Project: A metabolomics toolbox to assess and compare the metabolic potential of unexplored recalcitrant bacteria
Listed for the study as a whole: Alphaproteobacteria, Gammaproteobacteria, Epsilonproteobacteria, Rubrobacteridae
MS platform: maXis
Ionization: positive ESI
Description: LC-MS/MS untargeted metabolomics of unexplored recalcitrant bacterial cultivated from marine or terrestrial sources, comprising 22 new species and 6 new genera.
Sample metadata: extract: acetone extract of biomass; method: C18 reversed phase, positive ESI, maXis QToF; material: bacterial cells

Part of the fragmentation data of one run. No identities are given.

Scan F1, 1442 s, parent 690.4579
big peaks: [690.459]
small peaks: [305.247 309.279 310.282 655.435 687.966 688.466]

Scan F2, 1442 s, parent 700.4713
big peaks: [700.472]
mid-size peaks: [226.951 362.926 668.445 668.947 698.449 698.951]
small peaks: [90.977 158.964 294.939 309.279 430.914 624.394 632.392 669.450 669.948 698.535]

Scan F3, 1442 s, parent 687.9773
big peaks: [305.248 309.279]
mid-size peaks: [69.069 93.070 95.085 226.950 306.251 310.281 655.439 685.436 685.556 686.440]

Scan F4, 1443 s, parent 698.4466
big peaks: [668.446 698.449]
mid-size peaks: [226.950 307.264 309.279 362.924 668.949 695.958 696.463]

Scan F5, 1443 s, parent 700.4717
big peaks: [700.472]
mid-size peaks: [90.977 226.951 362.927 668.446 668.948 698.447 698.951]
small peaks: [158.963 294.938 309.279 430.913 632.396 669.449 698.542]

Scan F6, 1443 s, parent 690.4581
big peaks: [690.459]
small peaks: [305.247 309.279 687.964 688.469]

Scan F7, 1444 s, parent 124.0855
big peaks: [122.096 124.087]
mid-size peaks: [64.927 83.060]
small peaks: [62.928 77.038 79.054 106.065 107.072]

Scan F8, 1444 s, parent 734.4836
big peaks: [734.485]
mid-size peaks: [700.472 700.973]
small peaks: [90.976 226.951 307.263 309.278 668.446 668.945 699.466 701.474 701.975 731.989]

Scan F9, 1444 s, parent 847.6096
big peaks: [847.608]
small peaks: [226.952]

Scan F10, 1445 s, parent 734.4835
big peaks: [734.485]
mid-size peaks: [700.473 700.974]
small peaks: [226.952 227.200 307.263 308.268 668.445 668.946 699.468 699.968 701.477 701.979 731.987 732.498]

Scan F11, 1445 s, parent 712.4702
big peaks: [712.472]
small peaks: [90.977 305.248 309.278 310.281 677.450 677.952 678.458 709.971 710.475]

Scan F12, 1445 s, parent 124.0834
big peaks: [122.096 124.087]
mid-size peaks: [62.929 64.927 106.065]
small peaks: [77.038 79.054 83.060]

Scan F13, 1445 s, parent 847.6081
big peaks: [847.610]
small peaks: [90.977 226.951 507.273 712.464]

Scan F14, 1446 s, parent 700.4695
big peaks: [700.471]
mid-size peaks: [90.976 226.951 362.926 668.445 668.947 698.449 698.949]
small peaks: [158.964 294.939 430.913 669.449 698.541]

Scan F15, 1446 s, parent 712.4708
big peaks: [712.472]
small peaks: [305.247 306.251 309.279 310.283 677.447 677.954 678.451 710.485]

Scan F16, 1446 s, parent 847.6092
big peaks: [847.610]
mid-size peaks: [226.951]
small peaks: [90.976 712.473 712.973]

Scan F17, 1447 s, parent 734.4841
big peaks: [734.485]
small peaks: [227.199 307.264 309.279 668.446 699.466 699.963 700.471 700.977 701.479]

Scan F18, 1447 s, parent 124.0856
big peaks: [122.096 124.087]
mid-size peaks: [62.929 64.927 83.060]
small peaks: [77.038 79.054 106.065 107.073]

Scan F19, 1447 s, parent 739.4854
big peaks: [739.488]
mid-size peaks: [90.977 226.952 265.963 667.413 667.915]
small peaks: [129.987 362.926 401.939 659.416 659.916 737.501]

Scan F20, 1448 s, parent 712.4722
big peaks: [712.472]
small peaks: [305.248 309.279 310.283 709.979 710.487]

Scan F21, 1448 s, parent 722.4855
big peaks: [722.485]
mid-size peaks: [690.458 690.959 691.463 720.461 720.962]
small peaks: [654.406 654.903 691.959]

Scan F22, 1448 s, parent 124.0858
big peaks: [122.096 124.087]
mid-size peaks: [62.929 64.927 83.060]
small peaks: [77.038 79.054 106.065 107.073]

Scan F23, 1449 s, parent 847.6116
big peaks: [847.611]
small peaks: [90.976 226.950 712.470 712.976]

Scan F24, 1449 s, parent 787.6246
big peaks: [787.625]
small peaks: [226.951 722.487]

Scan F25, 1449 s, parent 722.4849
big peaks: [722.485]
mid-size peaks: [690.460 690.961 720.462 720.962]
small peaks: [90.976 307.263 309.279 654.407 691.463]

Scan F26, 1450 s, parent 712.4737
big peaks: [712.472]
small peaks: [305.248 309.279 677.450 709.980 710.482]

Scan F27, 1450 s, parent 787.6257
big peaks: [787.626]
small peaks: [722.484]

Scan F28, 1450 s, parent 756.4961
big peaks: [756.498]
mid-size peaks: [690.458 690.961 722.483 722.988 723.491 723.993]
small peaks: [307.260]

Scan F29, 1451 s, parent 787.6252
big peaks: [787.627]
small peaks: [226.952 722.484 756.499 757.003]

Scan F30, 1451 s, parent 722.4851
big peaks: [722.486]
mid-size peaks: [690.460 720.461 720.963]
small peaks: [309.279 589.481 690.961 691.464]
